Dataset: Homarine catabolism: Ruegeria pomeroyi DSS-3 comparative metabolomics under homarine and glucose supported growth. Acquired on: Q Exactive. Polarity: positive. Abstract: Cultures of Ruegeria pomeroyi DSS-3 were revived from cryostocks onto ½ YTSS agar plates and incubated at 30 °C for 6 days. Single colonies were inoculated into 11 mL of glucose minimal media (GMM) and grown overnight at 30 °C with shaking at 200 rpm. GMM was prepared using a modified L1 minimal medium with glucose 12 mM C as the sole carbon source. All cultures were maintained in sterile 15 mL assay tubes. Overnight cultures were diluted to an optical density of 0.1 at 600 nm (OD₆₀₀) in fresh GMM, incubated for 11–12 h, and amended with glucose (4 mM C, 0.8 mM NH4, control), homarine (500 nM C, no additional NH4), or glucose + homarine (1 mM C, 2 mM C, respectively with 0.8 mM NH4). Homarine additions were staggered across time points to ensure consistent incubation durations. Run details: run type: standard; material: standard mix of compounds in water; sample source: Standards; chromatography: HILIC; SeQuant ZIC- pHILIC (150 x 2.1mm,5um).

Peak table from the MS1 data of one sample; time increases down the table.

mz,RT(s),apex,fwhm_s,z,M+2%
127.0736,66,6.7e4,7,-,-
133.0634,68,2.2e4,16,-,-
60.0582,69,7.2e4,25,-,-
84.0644,70,1.2e5,24,-,-
91.0508,71,1.1e5,127,-,-
702.2139,73,3.3e4,8,1,-
554.1764,74,5.4e4,9,1,36
776.2321,74,2.4e4,8,1,-
850.2502,74,2.3e4,4,1,62
628.1949,75,5.0e4,8,1,44
480.1575,75,4.9e4,9,1,-
463.1306,75,3.6e4,9,1,-
297.0826,75,3.0e4,13,-,-
371.1012,75,2.6e4,10,-,-
389.1118,76,5.6e4,11,1,-
406.1382,76,3.0e4,10,-,-
190.0715,76,1.9e4,10,-,-
133.0633,76,2.3e4,12,-,-
335.0108,78,3.3e4,10,-,-
223.0637,79,4.1e4,17,-,-
433.2414,83,2.1e4,20,-,-
415.2115,84,3.3e4,26,-,-
133.0636,84,1.9e4,8,-,-
140.0819,85,1.4e5,4,-,-
122.0715,85,1.4e5,4,-,-
137.0822,85,1.3e5,6,-,-
124.0871,85,1.2e5,7,-,-
151.0972,85,8.2e4,4,-,-
155.0928,85,6.9e4,7,-,-
136.0870,85,6.7e4,4,-,-
154.0976,85,6.4e4,4,-,-
156.0769,85,5.9e4,7,-,-
99.0670,85,5.7e4,7,-,-
167.0928,85,5.4e4,5,-,-
152.0819,85,5.1e4,5,-,-
153.0772,85,5.0e4,5,-,-
141.0771,85,4.8e4,4,-,-
170.0925,85,4.6e4,4,-,-
179.0928,85,4.6e4,6,-,-
149.0822,85,4.6e4,5,-,-
165.0772,85,4.2e4,9,-,-
131.0816,85,4.1e4,7,-,-
139.0978,85,3.8e4,7,-,-
142.0975,85,3.4e4,4,-,-
108.0562,85,3.1e4,6,-,-
139.0615,85,3.0e4,6,-,-
168.1133,85,2.7e4,7,-,-
138.1026,85,2.6e4,5,-,-
168.0768,85,2.5e4,12,-,-
150.1027,85,2.3e4,58,-,-
155.0816,85,2.2e4,5,-,-
132.0769,85,2.2e4,7,-,-
158.0926,85,1.9e4,10,-,-
84.0643,86,1.1e5,20,-,-
432.2382,86,5.9e4,27,-,-
279.1590,86,4.2e4,67,-,-
473.2650,86,3.0e4,15,-,-
298.2013,86,2.2e4,21,-,-
445.1649,86,2.1e4,53,-,-
445.2333,87,4.1e4,24,-,-
255.1590,88,1.8e4,8,-,-
127.0738,89,5.5e4,6,-,-
275.1171,89,2.6e4,23,-,-
404.2067,90,7.7e4,22,1,-
250.0511,91,7.0e4,85,-,-
387.1801,92,5.5e4,18,-,-
316.1883,92,4.5e4,64,-,-
183.0782,94,8.6e4,11,-,-
334.3104,94,1.9e4,125,-,-
191.1642,94,1.8e4,22,-,-
192.1383,95,3.1e4,14,-,-
256.0591,95,2.3e4,81,-,-
218.1388,96,3.1e4,15,-,-
133.0635,96,2.4e4,11,-,-
158.1540,97,6.6e4,14,-,-
218.1024,98,2.9e4,10,-,-
226.1227,99,3.3e4,14,-,-
217.1072,99,3.1e4,28,-,-
256.1332,99,2.8e4,12,-,-
239.1278,99,1.8e4,24,-,-
107.0859,100,1.8e4,48,-,-
125.0963,100,1.8e4,62,-,-
151.1231,101,1.8e4,73,-,-
172.0968,102,7.7e4,12,-,-
204.0867,102,5.0e4,8,-,-
198.1853,102,3.8e4,39,-,-
493.3274,102,3.0e4,28,-,-
197.1285,102,2.5e4,58,-,-
133.0632,102,2.4e4,4,-,-
160.0969,103,5.7e4,10,-,-
172.0605,103,2.5e4,7,-,-
123.1170,103,1.9e4,29,-,-
244.1908,103,3.0e4,24,-,-
149.1173,103,2.5e4,15,-,-
73.0655,103,2.3e4,26,-,-
172.1332,104,1.8e4,46,-,-
226.1802,105,6.1e4,29,-,-
127.0740,105,5.3e4,4,-,-
424.3632,105,1.9e4,112,-,-
158.0812,106,2.6e4,42,-,-
610.1838,106,2.2e4,98,-,-
193.1588,106,2.2e4,87,-,-
121.1015,106,1.9e4,43,-,-
198.1489,107,4.9e4,125,-,-
576.2370,107,4.1e4,21,-,-
395.2388,107,3.9e4,10,-,-
315.1583,107,3.2e4,21,-,-
60.0582,108,9.0e4,40,-,-
372.1628,108,3.1e4,13,-,-
306.1811,108,2.5e4,39,-,-
186.1125,108,1.9e4,20,-,-
131.1180,108,1.8e4,43,-,-
518.3047,109,3.5e4,18,-,-
192.1748,109,2.9e4,96,-,-
196.0803,109,2.1e4,19,-,-
663.4537,109,1.8e4,28,-,-
199.1806,109,1.8e4,104,-,-
560.2631,110,1.5e5,22,-,-
342.2024,110,5.8e4,20,-,-
520.3547,110,4.8e4,13,-,-
133.0635,110,3.2e4,18,-,-
166.0499,110,3.0e4,21,-,-
224.1645,110,2.4e4,48,-,-
641.3438,110,2.3e4,22,-,-
500.2937,110,2.3e4,13,-,-
120.0810,110,2.2e4,55,-,-
295.2100,110,2.2e4,19,-,-
212.1646,110,1.8e4,112,-,-
332.1705,111,8.0e4,15,-,-
250.9879,111,5.6e4,118,-,-
135.1017,111,4.0e4,8,-,-
138.0550,111,3.3e4,12,-,-
187.1442,111,2.5e4,23,-,-
296.0455,111,2.4e4,22,-,-
397.2698,111,2.3e4,22,-,-
615.2402,111,2.3e4,10,-,-
242.1580,111,2.2e4,52,-,-
344.2280,111,2.1e4,9,-,-
438.3790,111,2.1e4,46,-,-
139.1118,111,2.1e4,25,-,-
213.0935,111,1.9e4,23,-,-
141.0911,111,1.9e4,38,-,-
344.2988,111,1.8e4,25,-,-
135.1169,111,1.8e4,5,-,-
536.3253,112,1.1e5,15,1,-
727.3867,112,4.2e4,17,1,-
234.1853,112,3.8e4,68,-,-
578.3594,112,3.1e4,10,-,-
515.3151,112,2.9e4,15,-,-
311.2329,112,2.4e4,42,-,-
358.2335,112,2.2e4,16,-,-
408.2341,112,2.0e4,6,-,-
367.3320,112,1.9e4,27,-,-
380.3370,112,1.8e4,158,-,-
154.0444,112,1.8e4,28,-,-
561.3566,113,7.5e4,12,1,-
554.2549,113,7.4e4,17,1,-
555.3073,113,5.6e4,19,1,-
371.3268,113,3.6e4,21,-,-
423.1830,113,3.6e4,8,-,-
257.1524,113,3.2e4,16,-,-
140.0107,113,2.7e4,33,-,-
288.2533,113,2.1e4,74,-,-
574.3525,113,2.1e4,11,-,-
272.2584,113,2.1e4,34,-,-
302.1962,113,2.0e4,15,-,-
468.3891,113,2.0e4,9,-,-
227.1635,113,2.0e4,61,-,-
164.1071,113,2.0e4,33,-,-
183.1017,113,1.9e4,41,-,-
240.1705,113,1.9e4,16,-,-
195.1380,113,1.9e4,39,-,-
619.3623,114,8.9e4,12,1,-
108.0812,114,7.6e4,188,-,-
749.3686,114,3.9e4,22,-,-
192.1130,114,2.5e4,12,-,-
383.2176,114,2.4e4,39,-,-
300.2015,114,2.3e4,10,-,-
153.1023,114,2.1e4,22,-,-
681.4834,114,1.9e4,31,-,-
367.0940,114,1.9e4,30,-,-
226.8704,114,1.9e4,9,-,-
98.9846,115,4.7e4,42,-,-
154.1227,115,3.3e4,21,-,-
222.1489,115,2.4e4,18,-,-
312.2291,115,2.4e4,14,-,-
182.1177,115,2.0e4,118,-,-
189.1485,115,2.0e4,31,-,-
343.2954,116,7.7e4,30,-,-
278.2114,116,2.1e4,122,-,-
60.0582,116,9.2e4,21,-,-
318.1549,116,2.0e4,9,-,-
313.1758,117,5.0e4,66,-,-
185.1173,117,1.9e4,14,-,-
130.0653,118,7.6e4,9,-,-
304.2844,118,1.8e4,53,-,-
561.2664,119,4.1e4,22,-,-
252.1230,119,2.8e4,8,-,-
143.1067,120,3.1e4,18,-,-
771.3500,120,2.6e4,27,-,-
